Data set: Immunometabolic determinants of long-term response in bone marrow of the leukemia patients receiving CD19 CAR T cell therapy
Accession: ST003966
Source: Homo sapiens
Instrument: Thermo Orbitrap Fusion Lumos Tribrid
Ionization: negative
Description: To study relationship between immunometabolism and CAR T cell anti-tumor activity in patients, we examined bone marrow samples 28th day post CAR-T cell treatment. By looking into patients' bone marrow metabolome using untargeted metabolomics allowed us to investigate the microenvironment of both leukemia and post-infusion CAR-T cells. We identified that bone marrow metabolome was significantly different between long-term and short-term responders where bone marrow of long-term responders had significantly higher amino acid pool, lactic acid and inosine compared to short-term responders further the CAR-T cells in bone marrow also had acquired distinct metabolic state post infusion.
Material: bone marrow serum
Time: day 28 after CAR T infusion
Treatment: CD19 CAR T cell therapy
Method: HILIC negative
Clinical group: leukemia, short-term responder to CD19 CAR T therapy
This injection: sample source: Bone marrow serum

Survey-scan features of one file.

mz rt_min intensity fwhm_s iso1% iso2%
288.0185 0.42 7.2e4 44 - -
223.0201 0.42 6.8e4 45 - -
101.0244 0.42 2.0e5 53 - -
257.1759 0.43 7.5e4 47 - -
241.1810 0.43 7.0e4 46 - -
113.9942 0.44 2.0e5 14 - -
242.1762 0.45 1.0e6 48 - -
327.1909 0.46 8.4e4 47 - -
98.9490 0.50 7.1e4 48 - -
312.1721 0.51 9.3e5 48 - -
269.2122 0.51 3.0e5 48 - -
327.1803 0.51 2.0e5 48 - -
217.0423 0.51 1.4e5 47 - -
310.1745 0.51 1.2e5 48 - -
290.1762 0.51 1.2e5 47 - -
329.1526 0.51 1.0e5 46 - -
255.1967 0.51 9.6e4 48 - -
277.1445 0.51 7.1e4 46 - -
379.1564 0.51 7.0e4 45 - -
201.1132 0.51 6.8e4 48 - -
157.0870 0.52 1.7e5 53 - -
165.0193 0.52 1.2e5 48 - -
121.9440 0.53 9.0e4 45 - -
178.2959 0.53 7.8e4 10 - -
171.0275 0.54 8.8e4 44 - -
185.0819 0.54 8.8e4 47 - -
206.1550 0.56 1.1e5 48 - -
229.1445 0.56 9.5e4 47 - -
375.1791 0.57 2.5e5 47 - -
185.1183 0.57 1.2e5 48 - -
220.1468 0.58 3.1e5 48 - -
143.0713 0.58 1.5e5 53 - -
239.1289 0.58 1.3e5 48 - -
187.0976 0.58 1.0e5 48 - -
295.1819 0.58 8.2e4 48 - -
158.9118 0.59 1.2e5 48 - -
195.1390 0.60 6.8e4 47 - -
94.9950 0.63 7.4e4 47 - -
103.0037 0.64 2.2e5 48 - -
93.0094 0.66 1.4e5 22 - -
207.1390 0.66 1.4e5 48 - -
112.0153 0.67 4.6e5 48 - -
102.0097 0.67 2.2e5 27 - -
326.1877 0.68 7.9e5 48 - -
277.1830 0.68 2.1e5 48 - -
291.1999 0.68 1.9e5 48 22 -
287.0033 0.68 1.0e5 48 - -
119.9469 0.69 2.2e5 46 - -
299.1490 0.69 1.1e5 48 - -
116.9322 0.70 1.7e5 39 - -
407.1878 0.70 9.2e4 47 - -
498.9307 0.71 9.3e5 3 - -
398.9368 0.71 9.0e5 4 - -
237.1089 0.71 1.6e5 48 - -
288.0025 0.71 1.5e5 42 - -
448.9336 0.71 8.2e4 2 - -
250.1448 0.72 1.2e5 48 - -
199.0976 0.72 7.2e4 47 - -
211.1339 0.72 6.9e4 48 - -
163.0765 0.73 5.5e5 49 14 -
367.1106 0.73 2.5e5 3 - -
288.0129 0.73 1.6e5 48 - -
174.9340 0.73 1.0e5 43 - -
160.9433 0.73 9.3e4 38 - -
116.9334 0.73 8.3e4 17 - -
241.1446 0.73 7.9e4 48 - -
159.0663 0.73 7.8e4 47 - -
158.9468 0.73 7.5e4 30 - -
209.1547 0.73 7.2e4 28 - -
311.1779 0.73 7.0e4 47 - -
248.0800 0.73 6.9e4 48 - -
129.0557 0.74 4.3e5 50 - -
253.0830 0.74 4.0e5 3 - -
103.0401 0.74 2.3e5 50 - -
118.9269 0.74 2.2e5 50 - -
115.0036 0.74 1.9e5 48 - -
171.0775 0.74 1.8e5 48 - -
243.1602 0.74 1.6e5 36 - -
451.0600 0.74 1.3e5 3 - -
186.1136 0.74 1.2e5 48 - -
214.1448 0.74 9.1e4 47 - -
285.2072 0.74 7.7e4 42 - -
173.1183 0.74 7.4e4 47 - -
459.3273 0.74 7.3e4 46 - -
215.1288 0.74 7.1e4 45 - -
117.9286 0.75 8.3e5 48 - -
289.9924 0.75 3.9e5 49 - -
405.0902 0.75 3.8e5 2 - -
182.9887 0.75 3.7e5 51 - -
477.0420 0.75 3.5e5 3 27 35
279.2330 0.75 2.4e5 53 - -
305.2157 0.75 1.7e5 48 - -
159.9427 0.75 1.4e5 33 - -
154.0986 0.75 1.4e5 48 - -
393.1720 0.75 1.3e5 46 - -
259.0643 0.75 1.3e5 4 - -
279.0147 0.75 1.2e5 3 - -
160.9115 0.75 1.2e5 48 - -
407.0875 0.75 1.2e5 2 - -
341.1958 0.75 1.1e5 46 - -
263.0072 0.75 1.0e5 3 - -
171.0663 0.75 1.0e5 46 - -
122.0328 0.75 8.8e4 52 - -
299.0232 0.75 8.0e4 2 - -
129.0193 0.75 7.9e4 48 - -
183.0119 0.75 7.6e4 47 - -
185.9625 0.75 7.5e4 48 - -
211.0977 0.75 7.3e4 34 - -
285.9999 0.76 9.9e5 49 - -
94.9806 0.76 4.5e5 48 - -
114.9340 0.76 4.2e5 48 - -
257.0126 0.76 4.2e5 4 - -
273.0022 0.76 3.4e5 2 - -
235.1214 0.76 3.1e5 48 - -
87.0087 0.76 3.1e5 49 - -
224.9355 0.76 3.0e5 2 - -
112.9893 0.76 2.9e5 8 - -
269.0543 0.76 2.5e5 2 - -
213.1496 0.76 1.7e5 48 - -
565.0018 0.76 1.6e5 2 - -
313.4949 0.76 1.6e5 2 - -
312.0077 0.76 1.5e5 3 - -
178.9937 0.76 1.4e5 48 - -
280.9525 0.76 1.4e5 3 - -
292.1918 0.76 1.3e5 48 - -
158.9450 0.76 1.3e5 47 - -
481.2998 0.76 1.2e5 2 - -
523.0840 0.76 1.2e5 2 - -
135.8948 0.76 1.1e5 15 - -
131.0350 0.76 1.0e5 7 - -
116.0099 0.76 9.0e4 36 - -
299.0748 0.76 8.9e4 48 - -
222.9917 0.76 8.8e4 3 - -
298.2469 0.76 8.1e4 48 - -
156.0013 0.76 7.3e4 47 - -
474.9646 0.76 7.3e4 47 - -
489.2778 0.77 7.5e5 4 34 -
365.0337 0.77 4.9e5 3 - -
239.0674 0.77 3.0e5 4 - -
283.1105 0.77 2.5e5 3 - -
313.1646 0.77 2.5e5 48 - -
228.1605 0.77 2.3e5 48 - -
222.9741 0.77 2.0e5 3 - -
243.1795 0.77 1.9e5 48 - -
138.0196 0.77 1.9e5 48 - -
234.9746 0.77 1.6e5 5 - -
285.8879 0.77 1.5e5 48 - -
142.0203 0.77 1.4e5 48 - -
114.9492 0.77 1.3e5 48 - -
194.9886 0.77 1.2e5 48 - -
299.2592 0.77 1.2e5 48 - -
285.0766 0.77 9.9e4 2 - -
269.0126 0.77 9.2e4 3 - -
169.0870 0.77 8.4e4 48 - -
323.0232 0.77 7.9e4 2 - -
131.0713 0.77 7.7e4 48 - -
231.0333 0.77 7.2e4 3 - -
411.0940 0.77 7.0e4 30 - -
96.9601 0.77 6.8e4 6 - -
307.0283 0.78 1.0e6 3 15 -
217.0175 0.78 7.2e5 4 8 -
211.0248 0.78 5.7e5 3 - -
283.0799 0.78 5.7e5 49 - -
194.9058 0.78 2.4e5 10 - -
208.9760 0.78 1.9e5 4 - -
179.0714 0.78 1.7e5 4 - -
104.0099 0.78 1.1e5 47 - -
210.9471 0.78 1.1e5 2 - -
135.0451 0.78 1.1e5 5 - -
319.2312 0.78 9.7e4 47 - -
301.0384 0.78 9.7e4 3 - -
218.9968 0.79 1.1e6 4 8 -
215.0019 0.79 6.7e5 4 - -
447.1370 0.79 2.8e5 2 - -
435.0675 0.79 2.4e5 2 - -
115.0400 0.79 2.3e5 52 - -
245.0129 0.79 2.1e5 4 - -
216.9656 0.79 1.6e5 2 - -
233.0125 0.79 1.3e5 4 - -
275.0229 0.79 1.3e5 4 - -
199.1340 0.79 1.1e5 47 - -
123.0450 0.80 1.2e6 2 - -
368.9765 0.80 1.0e6 2 - -
227.0384 0.80 8.5e5 3 - -
242.9968 0.80 7.8e5 3 - -
406.1336 0.80 6.8e5 2 - -
412.9667 0.80 5.4e5 2 - -
435.9580 0.80 5.1e5 2 - -
278.9158 0.80 3.8e5 2 - -
239.0384 0.80 2.9e5 2 - -
408.1490 0.80 2.3e5 2 - -
243.0695 0.80 1.9e5 2 - -
227.9732 0.80 1.9e5 48 - -
249.0227 0.80 1.7e5 2 - -
424.1794 0.80 1.2e5 2 - -
149.0971 0.80 1.1e5 2 - -
125.0243 0.80 1.0e5 3 - -
151.0400 0.81 7.9e5 3 - -
215.0382 0.81 5.2e5 3 - -
221.0091 0.81 2.7e5 2 - -
89.0264 0.81 1.5e5 43 - -
98.0247 0.81 1.5e5 53 - -
89.0268 0.81 1.3e5 20 - -
376.0864 0.81 1.1e5 2 - -
350.0704 0.82 8.4e5 2 - -
134.8946 0.82 8.3e5 17 - -
351.0181 0.82 8.2e5 2 - -
396.1486 0.82 6.5e5 2 - -
485.0262 0.82 5.7e5 2 - -
465.0390 0.82 5.3e5 2 - -
243.0332 0.82 4.1e5 2 - -
136.8917 0.82 3.4e5 13 - -
216.8537 0.82 2.1e5 10 - -
271.2279 0.82 1.4e5 48 - -
158.9430 0.82 1.1e5 21 - -
394.1333 0.82 9.5e4 4 - -
159.1027 0.82 8.0e4 43 - -
258.8643 0.82 7.2e4 10 - -
349.0025 0.83 1.0e6 4 - -
119.0502 0.83 3.8e5 2 - -
239.0019 0.83 2.8e5 2 - -
261.0229 0.83 1.5e5 3 - -
353.2160 0.83 1.1e5 48 - -
349.1119 0.84 9.4e5 2 - -
253.0176 0.84 9.0e5 2 - -
335.0233 0.84 8.6e5 2 - -
212.0022 0.84 3.8e5 4 - -
286.9324 0.85 9.9e5 5 - -
184.2917 0.85 5.8e5 2 - -
206.9757 0.85 4.8e5 5 - -
268.9593 0.85 2.8e5 2 - -
448.1121 0.85 1.2e5 3 - -
392.0484 0.86 1.1e6 2 - -
93.0346 0.86 7.8e5 3 - -
420.0798 0.86 5.7e5 5 22 -
230.0128 0.86 5.7e5 3 - -
81.9531 0.86 4.8e5 3 - -
171.9837 0.86 3.8e5 3 - -
180.8828 0.86 2.9e5 5 - -
178.2984 0.86 2.4e5 3 - -
191.0016 0.86 1.9e5 4 - -
177.8880 0.86 1.7e5 6 - -
412.9781 0.87 2.3e5 5 - -
111.9473 0.87 2.1e5 4 - -
521.3310 0.88 3.4e5 4 - -
333.0079 0.88 2.9e5 2 - -
217.0175 0.89 7.8e5 3 - -
166.0405 0.89 7.6e5 4 - -
93.0013 0.89 7.0e5 3 - -
392.1176 0.89 6.8e5 2 - -
74.9907 0.89 5.8e5 3 - -
199.8812 0.89 2.8e5 2 - -
150.0091 0.89 2.3e5 3 - -
75.9622 0.89 1.9e5 2 - -
92.0217 0.89 1.3e5 2 - -
326.0791 0.89 1.0e5 2 - -
89.0261 0.89 1.0e5 2 - -
157.9010 0.90 1.2e6 3 - -
155.0018 0.90 5.5e5 4 - -
162.9825 0.90 3.9e5 2 - -
178.8805 0.90 2.1e5 2 - -
695.3137 0.90 1.9e5 2 - -
426.1601 0.90 1.8e5 2 - -
282.2521 0.90 1.4e5 2 - -
178.9936 0.90 1.1e5 2 - -
76.9701 0.90 1.0e5 2 - -
251.0597 0.91 9.3e5 6 - -
503.1272 0.91 3.1e5 2 - -
515.1272 0.91 1.6e5 2 - -
112.0152 0.91 1.5e5 2 - -
227.9732 0.91 1.5e5 2 - -
72.9931 0.91 9.1e4 2 - -
429.1082 0.92 1.1e6 2 - -
477.0420 0.92 6.1e5 3 - -
753.1805 0.93 1.3e6 2 - -
233.1548 0.93 9.1e5 4 - -
481.2996 0.93 8.9e5 2 - -
447.0978 0.93 8.1e5 2 - -
201.9575 0.93 4.1e5 25 - -
91.7747 0.94 1.3e6 2 - -
91.7730 0.94 9.2e5 4 - -
114.9341 0.94 6.7e5 3 - -
119.0350 0.94 5.2e5 6 - -
235.1214 0.94 4.0e5 5 - -
495.2791 0.95 1.2e6 2 - -
379.3574 0.95 5.1e5 3 - -
289.9995 0.95 4.1e5 5 - -
381.3736 0.96 1.1e6 3 - -
96.9600 0.96 9.4e5 8 - -
91.7896 0.96 8.8e5 2 - -
431.3539 0.97 9.3e5 2 - -
435.3849 0.98 1.3e6 3 - -
117.9287 0.98 1.1e6 9 - -
381.1735 0.98 1.0e6 3 - -
419.3534 0.98 8.9e5 2 - -
437.4005 0.98 8.3e5 2 - -
70.5640 0.98 5.7e5 2 - -
92.2950 0.98 5.4e5 3 - -
364.1112 0.98 5.3e5 6 - -
535.4739 1.00 9.2e5 3 - -
537.4895 1.00 9.0e5 2 - -
465.3954 1.00 8.1e5 2 - -
451.2014 1.00 7.0e5 5 - -
367.2428 1.00 6.8e5 2 - -
245.9834 1.00 5.9e5 6 - -
453.3954 1.01 1.2e6 3 - -
479.4107 1.01 1.1e6 2 - -
313.1194 1.01 1.0e6 3 - -
280.0426 1.01 8.5e5 2 - -
481.3903 1.02 1.0e6 2 - -
497.3850 1.02 1.0e6 2 - -
114.9341 1.02 5.2e5 4 - -
571.4375 1.03 1.3e6 3 - -
589.4483 1.03 1.0e6 3 - -
455.3741 1.03 6.7e5 3 - -
477.3592 1.03 6.3e5 2 - -
255.1966 1.03 3.0e5 3 - -
405.3013 1.03 1.3e6 2 - -
339.1158 1.03 1.2e6 2 - -
395.3167 1.03 1.2e6 2 - -
569.4783 1.03 1.2e6 3 - -
159.9393 1.03 1.1e6 9 - -
195.1391 1.03 9.7e5 3 - -
407.3173 1.03 9.6e5 2 - -
469.3534 1.03 7.7e5 3 - -
99.9258 1.03 5.5e5 10 - -
156.9447 1.03 5.3e5 9 - -
169.1234 1.03 5.2e5 2 - -
183.1392 1.03 4.3e5 2 - -
413.3277 1.03 4.2e5 2 - -
485.3847 1.04 1.3e6 2 - -
479.3382 1.04 1.3e6 2 46 -
311.1211 1.04 1.2e6 3 - -
533.3852 1.04 1.2e6 3 - -
285.2434 1.04 1.0e6 3 - -
415.3225 1.04 1.0e6 2 - -
513.4157 1.04 9.6e5 2 - -
135.0451 1.04 9.0e5 2 - -
423.3125 1.04 8.9e5 3 - -
411.3123 1.04 8.2e5 3 - -
407.2806 1.04 7.4e5 3 - -
455.3381 1.04 7.0e5 2 - -
357.1081 1.04 6.9e5 2 - -
487.3434 1.04 6.8e5 2 - -
609.4740 1.04 6.1e5 3 - -
563.4321 1.04 5.0e5 2 - -
379.2855 1.04 4.9e5 2 - -
369.3011 1.04 3.6e5 3 - -
607.4593 1.04 2.8e5 2 - -
345.2436 1.04 2.8e5 4 - -
209.1547 1.04 2.6e5 3 - -
191.0198 1.04 2.3e5 3 - -
207.1391 1.04 1.9e5 2 - -
239.1653 1.05 1.2e6 2 - -
213.1496 1.05 1.2e6 2 - -
507.3694 1.05 1.1e6 2 33 -
267.1965 1.05 1.1e6 2 - -
215.1652 1.05 1.1e6 2 - -
363.2540 1.05 1.0e6 2 - -
321.2436 1.05 1.0e6 2 - -
453.3226 1.05 1.0e6 2 - -
163.0765 1.05 1.0e6 2 - -
441.3590 1.05 9.7e5 3 - -
351.2543 1.05 7.5e5 2 - -
277.1446 1.05 7.0e5 2 - -
237.0689 1.05 6.4e5 2 - -
327.2541 1.05 5.9e5 2 - -
115.0400 1.05 5.9e5 15 - -
235.1215 1.05 5.2e5 2 - -
257.2123 1.05 5.1e5 3 - -
345.2801 1.05 4.8e5 2 - -
211.1339 1.05 4.6e5 2 - -
352.2132 1.05 4.5e5 3 - -
451.3074 1.05 4.1e5 2 - -
199.1340 1.05 3.9e5 3 - -
790.5606 1.06 4.7e5 2 - -
742.5406 1.06 2.3e5 2 - -
180.8787 1.07 1.8e5 4 - -
253.1347 1.07 9.3e4 2 - -
178.8805 1.08 4.5e5 4 - -
158.9011 1.08 3.5e5 5 - -
365.1162 1.08 3.4e5 7 - -
265.0749 1.08 1.3e5 2 - -
411.3851 1.08 9.9e4 3 - -
365.1296 1.08 9.0e4 5 - -
115.9206 1.09 9.5e5 2 - -
146.9084 1.09 3.4e5 4 - -
199.8812 1.09 2.0e5 2 - -
447.0985 1.09 1.2e5 4 - -
171.0775 1.09 1.0e5 3 - -
230.9970 1.09 7.7e4 3 - -
473.2834 1.09 7.6e4 3 - -
313.0787 1.09 7.2e4 3 - -
474.9645 1.09 7.1e4 5 - -
134.8946 1.10 9.6e5 3 - -
761.5819 1.10 5.9e5 3 - -
132.9234 1.10 5.8e5 9 - -
759.5669 1.10 4.7e5 3 - -
341.9661 1.10 3.8e5 9 19 -
136.8917 1.10 3.0e5 3 - -
